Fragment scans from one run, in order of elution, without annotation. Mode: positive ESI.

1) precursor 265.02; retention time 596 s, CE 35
#m/z | Int.
223.91 | 100
241.72 | 20

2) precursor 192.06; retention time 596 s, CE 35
#m/z | Int.
71.67 | 25
91.84 | 22
133.47 | 26
145.86 | 74
146.83 | 25
149.24 | 38
150.90 | 84
156.16 | 55
164.05 | 100
168.91 | 36
171.43 | 84
174.05 | 62
174.72 | 43
183.13 | 50

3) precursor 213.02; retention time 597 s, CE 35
#m/z | Int.
128.95 | 5
148.92 | 66
154.93 | 14
164.94 | 13
166.88 | 72
168.89 | 20
170.97 | 29
172.22 | 6
172.96 | 7
182.94 | 34
184.86 | 16
194.92 | 100
200.74 | 6
213.00 | 7

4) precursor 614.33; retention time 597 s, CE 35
#m/z | Int.
214.93 | 29
469.10 | 4
483.94 | 9
485.01 | 12
499.01 | 8
499.96 | 11
500.92 | 8
539.89 | 5
541.13 | 10
567.80 | 100
569.06 | 8
584.45 | 7
585.43 | 52
586.77 | 20

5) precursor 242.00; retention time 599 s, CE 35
#m/z | Int.
182.87 | 12
195.91 | 7
200.82 | 100
218.88 | 13
223.95 | 32
241.83 | 3

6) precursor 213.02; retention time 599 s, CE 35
#m/z | Int.
148.93 | 59
154.88 | 11
164.86 | 5
166.97 | 60
168.83 | 12
170.94 | 26
171.93 | 9
176.91 | 3
182.96 | 40
184.93 | 20
186.02 | 4
195.01 | 100
212.72 | 3

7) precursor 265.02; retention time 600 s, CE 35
#m/z | Int.
225.86 | 100
243.85 | 17

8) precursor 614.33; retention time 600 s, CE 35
#m/z | Int.
214.91 | 16
483.99 | 5
498.90 | 6
500.08 | 9
500.99 | 5
516.96 | 4
518.14 | 5
540.93 | 7
566.06 | 3
567.87 | 100
568.96 | 9
584.74 | 20
585.61 | 28
586.80 | 10

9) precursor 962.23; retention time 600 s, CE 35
#m/z | Int.
350.82 | 4
461.97 | 5
474.77 | 4
604.70 | 4
702.64 | 6
718.91 | 5
756.53 | 5
832.67 | 27
847.04 | 4
848.70 | 100
851.97 | 9
915.58 | 4
922.40 | 4

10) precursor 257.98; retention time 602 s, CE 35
#m/z | Int.
198.96 | 100
211.89 | 11
213.51 | 4
214.88 | 10
216.84 | 65
229.10 | 3
230.01 | 4
234.87 | 16
239.23 | 5
239.96 | 11
249.91 | 3

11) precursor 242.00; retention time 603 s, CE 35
#m/z | Int.
182.86 | 17
195.95 | 8
200.82 | 100
218.76 | 12
224.00 | 17

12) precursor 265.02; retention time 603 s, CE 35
#m/z | Int.
225.85 | 100
243.73 | 19

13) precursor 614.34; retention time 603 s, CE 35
#m/z | Int.
214.94 | 9
458.94 | 11
500.75 | 28
567.90 | 100
568.92 | 30
570.44 | 16
584.53 | 15
585.47 | 55
586.80 | 19
591.22 | 24
593.16 | 7
595.82 | 12
596.93 | 14
601.10 | 7

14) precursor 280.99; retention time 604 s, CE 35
#m/z | Int.
169.88 | 7
180.02 | 6
227.77 | 3
235.04 | 3
236.07 | 5
239.01 | 4
240.77 | 100
254.21 | 4
258.67 | 4
263.14 | 11
264.01 | 14
265.36 | 6
266.14 | 5
273.09 | 11

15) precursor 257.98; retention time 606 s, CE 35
#m/z | Int.
128.97 | 4
198.98 | 100
200.91 | 4
212.04 | 11
213.75 | 11
214.88 | 6
216.21 | 11
216.83 | 78
229.12 | 5
230.12 | 7
234.82 | 15
238.96 | 7
240.07 | 17
248.46 | 6

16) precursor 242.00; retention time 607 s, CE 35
#m/z | Int.
182.85 | 25
195.95 | 14
200.88 | 92
218.80 | 13
223.92 | 100
241.78 | 8

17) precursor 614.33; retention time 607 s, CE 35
#m/z | Int.
306.58 | 27
307.51 | 45
349.53 | 25
458.90 | 16
468.12 | 42
474.55 | 45
498.89 | 24
567.94 | 100
568.94 | 77
585.53 | 26
586.95 | 51
591.18 | 31
599.01 | 31
605.28 | 32

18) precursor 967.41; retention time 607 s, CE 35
#m/z | Int.
705.01 | 33
711.89 | 36
805.57 | 75
822.94 | 29
837.67 | 77
839.37 | 32
853.89 | 40
920.20 | 68
920.84 | 100
948.47 | 20

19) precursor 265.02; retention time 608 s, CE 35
#m/z | Int.
223.86 | 9
224.99 | 100
242.16 | 4
242.82 | 19

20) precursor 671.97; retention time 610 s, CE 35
#m/z | Int.
335.72 | 72
347.33 | 30
428.24 | 75
525.94 | 100
533.51 | 76
557.98 | 95
583.89 | 48
598.71 | 74
616.41 | 47
625.96 | 31
644.98 | 35
654.30 | 70
656.81 | 94
658.71 | 31

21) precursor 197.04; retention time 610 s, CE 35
#m/z | Int.
104.91 | 59
118.98 | 17
140.87 | 37
150.91 | 73
152.91 | 26
154.96 | 18
155.94 | 26
168.96 | 23
175.63 | 14
176.55 | 16
178.98 | 100
180.08 | 78
185.38 | 13
187.87 | 20

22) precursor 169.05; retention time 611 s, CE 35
#m/z | Int.
108.87 | 6
127.95 | 100
145.90 | 5
148.18 | 3
150.98 | 7

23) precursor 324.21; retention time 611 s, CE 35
#m/z | Int.
212.04 | 3
268.13 | 100

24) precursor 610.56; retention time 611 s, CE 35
#m/z | Int.
355.09 | 22
356.12 | 17
390.69 | 14
484.20 | 7
496.73 | 9
506.60 | 12
564.61 | 30
573.69 | 18
582.97 | 12
587.35 | 52
587.96 | 33
590.94 | 18
594.33 | 100
610.91 | 12

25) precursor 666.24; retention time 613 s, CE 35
#m/z | Int.
288.18 | 9
306.09 | 19
324.19 | 53
342.16 | 6
450.13 | 3
468.19 | 8
486.25 | 100
504.21 | 14

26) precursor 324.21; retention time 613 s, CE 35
#m/z | Int.
212.11 | 3
268.14 | 100

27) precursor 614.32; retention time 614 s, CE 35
#m/z | Int.
269.01 | 18
309.43 | 85
349.63 | 93
367.36 | 36
371.29 | 52
436.16 | 100
500.40 | 37
521.18 | 40
568.72 | 75
573.08 | 18
591.23 | 54
595.48 | 37
597.24 | 79
610.36 | 79

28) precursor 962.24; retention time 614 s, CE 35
#m/z | Int.
849.15 | 34
944.67 | 77
954.37 | 100

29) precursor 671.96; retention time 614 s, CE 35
#m/z | Int.
327.23 | 27
488.27 | 31
558.23 | 19
568.10 | 24
581.62 | 58
625.20 | 27
648.80 | 43
654.15 | 100
659.48 | 48
671.81 | 24

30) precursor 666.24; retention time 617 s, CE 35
#m/z | Int.
288.19 | 7
306.17 | 14
324.13 | 49
342.13 | 4
450.26 | 4
468.18 | 8
486.20 | 100
504.15 | 11

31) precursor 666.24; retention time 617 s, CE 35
#m/z | Int.
288.11 | 6
289.10 | 3
306.15 | 13
307.27 | 7
324.12 | 51
325.16 | 16
342.16 | 5
468.18 | 5
469.33 | 3
486.20 | 100
487.29 | 50
504.15 | 14
505.26 | 8

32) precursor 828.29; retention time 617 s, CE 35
#m/z | Int.
288.13 | 11
306.13 | 17
324.10 | 30
342.13 | 9
450.33 | 7
468.19 | 11
486.13 | 56
504.32 | 9
630.20 | 7
648.28 | 100
666.28 | 46
792.51 | 3
810.26 | 9

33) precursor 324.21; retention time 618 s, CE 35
#m/z | Int.
211.99 | 4
268.18 | 100

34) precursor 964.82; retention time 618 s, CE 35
#m/z | Int.
858.15 | 69
947.10 | 100

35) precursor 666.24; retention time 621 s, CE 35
#m/z | Int.
288.09 | 8
306.10 | 16
324.15 | 50
342.13 | 4
450.20 | 3
468.20 | 6
486.16 | 100
504.12 | 13

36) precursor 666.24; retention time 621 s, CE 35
#m/z | Int.
288.13 | 8
306.20 | 13
307.25 | 4
324.14 | 51
325.22 | 12
342.10 | 5
450.21 | 4
468.16 | 7
486.16 | 100
487.28 | 37
504.15 | 14
505.21 | 5

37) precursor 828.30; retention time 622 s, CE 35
#m/z | Int.
270.06 | 4
288.21 | 7
306.17 | 18
324.23 | 19
342.35 | 13
468.37 | 15
486.19 | 63
504.29 | 11
630.33 | 14
648.27 | 100
666.23 | 44
697.45 | 4
792.51 | 3
810.29 | 14

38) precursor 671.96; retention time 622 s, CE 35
#m/z | Int.
235.10 | 24
371.47 | 31
469.38 | 26
486.30 | 56
499.34 | 27
507.25 | 36
509.16 | 40
518.78 | 43
524.99 | 27
570.85 | 36
598.52 | 100
622.81 | 53
661.77 | 61
663.30 | 32

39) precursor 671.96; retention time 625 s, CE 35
#m/z | Int.
471.07 | 83
486.43 | 35
499.32 | 62
503.09 | 55
521.38 | 100
532.41 | 60
544.23 | 42
596.94 | 43
597.58 | 53
598.78 | 51
599.47 | 41
633.14 | 48
647.98 | 36
653.50 | 72

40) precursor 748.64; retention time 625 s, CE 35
#m/z | Int.
551.73 | 29
584.85 | 32
602.29 | 34
609.36 | 60
616.43 | 100
634.47 | 63
648.91 | 32
666.15 | 55
667.22 | 30
675.15 | 87
683.20 | 34
697.47 | 39
702.40 | 91
739.65 | 58

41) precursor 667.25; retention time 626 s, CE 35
#m/z | Int.
287.99 | 6
306.20 | 18
324.10 | 65
325.24 | 23
342.17 | 8
468.18 | 10
469.24 | 7
486.17 | 100
487.16 | 60
499.37 | 7
504.12 | 16
505.28 | 6

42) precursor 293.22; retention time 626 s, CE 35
#m/z | Int.
130.07 | 4
147.02 | 100
173.04 | 6
237.18 | 5
247.05 | 13
248.88 | 3
257.09 | 7
275.09 | 19

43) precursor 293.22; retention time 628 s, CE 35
#m/z | Int.
129.99 | 8
146.97 | 100
173.11 | 5
237.07 | 5
246.95 | 14
257.20 | 4
275.12 | 11

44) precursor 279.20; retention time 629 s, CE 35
#m/z | Int.
115.04 | 8
116.00 | 6
129.84 | 3
133.04 | 100
146.96 | 24
149.01 | 5
166.94 | 7
204.94 | 7
237.29 | 4
243.18 | 11
251.01 | 3
252.03 | 4
261.14 | 29

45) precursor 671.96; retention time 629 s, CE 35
#m/z | Int.
456.20 | 29
458.00 | 40
469.31 | 31
471.24 | 24
489.45 | 23
490.69 | 24
499.30 | 39
503.38 | 100
521.28 | 23
525.15 | 59
539.29 | 30
541.72 | 28
580.52 | 31
605.48 | 51

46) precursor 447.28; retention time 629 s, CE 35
#m/z | Int.
282.98 | 3
301.21 | 100
315.22 | 39
372.97 | 3
383.18 | 10
401.12 | 3
411.27 | 5
429.11 | 35

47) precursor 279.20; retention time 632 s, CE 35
#m/z | Int.
114.85 | 8
116.04 | 6
130.04 | 5
132.95 | 100
147.05 | 22
148.97 | 4
166.87 | 5
204.87 | 10
225.20 | 12
232.99 | 4
243.12 | 28
261.06 | 64

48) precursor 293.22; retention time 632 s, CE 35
#m/z | Int.
129.94 | 6
146.96 | 100
246.96 | 9
257.22 | 4
275.08 | 13

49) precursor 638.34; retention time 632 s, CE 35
#m/z | Int.
474.17 | 4
492.18 | 100
620.51 | 5

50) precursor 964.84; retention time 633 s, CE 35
#m/z | Int.
547.41 | 65
797.50 | 100

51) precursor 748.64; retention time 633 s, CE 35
#m/z | Int.
569.11 | 24
571.12 | 22
598.19 | 27
602.29 | 51
605.17 | 34
630.03 | 32
649.09 | 34
666.17 | 33
675.08 | 100
679.76 | 27
683.48 | 20
699.81 | 24
701.85 | 43
730.07 | 20

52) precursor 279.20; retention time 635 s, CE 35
#m/z | Int.
114.93 | 4
127.97 | 8
129.93 | 8
132.99 | 69
146.93 | 18
149.01 | 4
166.93 | 5
180.12 | 7
204.41 | 3
213.16 | 4
225.16 | 19
233.10 | 4
243.10 | 48
261.09 | 100

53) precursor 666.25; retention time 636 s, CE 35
#m/z | Int.
288.05 | 9
306.23 | 14
324.19 | 55
342.09 | 6
450.20 | 4
468.17 | 5
486.21 | 100
504.21 | 17

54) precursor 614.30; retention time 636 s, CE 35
#m/z | Int.
436.13 | 4
468.20 | 7
530.24 | 4
540.44 | 8
568.14 | 100
596.21 | 11
596.92 | 4

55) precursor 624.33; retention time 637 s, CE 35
#m/z | Int.
332.22 | 3
346.10 | 4
459.95 | 11
478.09 | 72
492.15 | 32
536.74 | 3
538.12 | 20
539.34 | 7
540.21 | 100
550.97 | 5
577.88 | 4
582.86 | 8

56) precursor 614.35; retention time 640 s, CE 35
#m/z | Int.
424.16 | 4
468.07 | 3
529.59 | 4
567.49 | 13
568.17 | 100

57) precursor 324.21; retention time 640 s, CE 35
#m/z | Int.
212.05 | 4
268.13 | 100

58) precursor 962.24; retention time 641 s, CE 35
#m/z | Int.
593.98 | 27
642.89 | 36
659.17 | 56
707.06 | 78
774.85 | 44
776.99 | 39
793.91 | 100
816.05 | 32
859.11 | 33
864.19 | 57
878.01 | 42
910.45 | 39
919.79 | 50
943.70 | 40

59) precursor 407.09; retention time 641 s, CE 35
#m/z | Int.
223.00 | 100

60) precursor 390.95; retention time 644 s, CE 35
#m/z | Int.
207.06 | 5
222.94 | 38
306.86 | 100

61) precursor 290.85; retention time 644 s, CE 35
#m/z | Int.
206.80 | 100
223.03 | 4

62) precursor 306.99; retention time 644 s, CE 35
#m/z | Int.
222.98 | 100

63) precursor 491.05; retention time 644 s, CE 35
#m/z | Int.
223.11 | 4
407.07 | 100

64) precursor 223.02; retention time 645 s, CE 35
#m/z | Int.
130.13 | 4
162.82 | 3
176.98 | 6
192.89 | 4
205.08 | 16
206.00 | 3
207.06 | 100
209.04 | 8

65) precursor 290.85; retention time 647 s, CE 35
#m/z | Int.
206.77 | 100

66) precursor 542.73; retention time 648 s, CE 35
#m/z | Int.
290.82 | 13
374.82 | 7
458.55 | 100

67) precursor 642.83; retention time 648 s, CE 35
#m/z | Int.
390.80 | 18
474.77 | 17
558.63 | 100

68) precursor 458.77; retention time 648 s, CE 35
#m/z | Int.
206.88 | 13
290.73 | 100
374.20 | 5
374.87 | 36

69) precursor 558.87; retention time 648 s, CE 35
#m/z | Int.
222.95 | 7
306.84 | 14
390.81 | 100
474.18 | 6
474.82 | 55

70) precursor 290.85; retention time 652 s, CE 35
#m/z | Int.
206.75 | 100

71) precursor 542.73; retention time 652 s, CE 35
#m/z | Int.
290.79 | 13
374.76 | 6
458.53 | 100

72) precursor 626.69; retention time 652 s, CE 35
#m/z | Int.
458.61 | 17
542.51 | 100

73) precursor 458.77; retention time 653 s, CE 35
#m/z | Int.
206.86 | 13
290.79 | 100
374.61 | 27

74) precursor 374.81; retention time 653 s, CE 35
#m/z | Int.
290.74 | 100

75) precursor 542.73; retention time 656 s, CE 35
#m/z | Int.
290.75 | 13
374.59 | 6
458.50 | 100

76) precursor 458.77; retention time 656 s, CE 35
#m/z | Int.
206.80 | 14
290.80 | 100
374.60 | 23

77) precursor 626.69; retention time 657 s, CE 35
#m/z | Int.
458.58 | 17
542.51 | 100

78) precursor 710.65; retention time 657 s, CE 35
#m/z | Int.
290.82 | 5
458.63 | 23
542.51 | 100
625.84 | 4
626.49 | 21

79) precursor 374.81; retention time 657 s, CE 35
#m/z | Int.
290.72 | 100

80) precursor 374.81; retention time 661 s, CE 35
#m/z | Int.
290.72 | 100

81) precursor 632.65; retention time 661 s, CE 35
#m/z | Int.
380.79 | 8
464.63 | 33
548.50 | 100

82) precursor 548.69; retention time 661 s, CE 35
#m/z | Int.
380.77 | 23
464.60 | 100

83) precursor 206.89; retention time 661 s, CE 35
#m/z | Int.
122.77 | 100

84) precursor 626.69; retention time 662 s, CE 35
#m/z | Int.
456.86 | 4
458.71 | 10
540.69 | 20
541.96 | 6
542.60 | 100
584.77 | 7

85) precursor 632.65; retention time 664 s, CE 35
#m/z | Int.
380.80 | 8
464.63 | 34
548.49 | 100

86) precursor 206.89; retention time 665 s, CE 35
#m/z | Int.
122.74 | 100

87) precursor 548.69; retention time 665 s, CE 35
#m/z | Int.
380.71 | 23
464.57 | 100

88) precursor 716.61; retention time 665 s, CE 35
#m/z | Int.
464.72 | 4
548.66 | 15
632.48 | 100

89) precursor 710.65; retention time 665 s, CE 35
#m/z | Int.
290.79 | 5
458.56 | 23
542.50 | 100
624.64 | 4
626.40 | 37

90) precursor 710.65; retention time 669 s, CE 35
#m/z | Int.
290.77 | 5
458.55 | 22
542.51 | 100
626.40 | 24

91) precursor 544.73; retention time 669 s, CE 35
#m/z | Int.
290.73 | 9
292.78 | 9
376.59 | 7
458.58 | 22
459.97 | 27
460.60 | 100

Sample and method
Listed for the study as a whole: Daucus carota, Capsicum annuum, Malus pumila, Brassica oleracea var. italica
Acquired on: LTQ-FT (Thermo Fisher Scientific)
This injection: organism: Citrus sinensis; isolate: KDRI2022_SE62_KP011; tissue: peeled fruit
Data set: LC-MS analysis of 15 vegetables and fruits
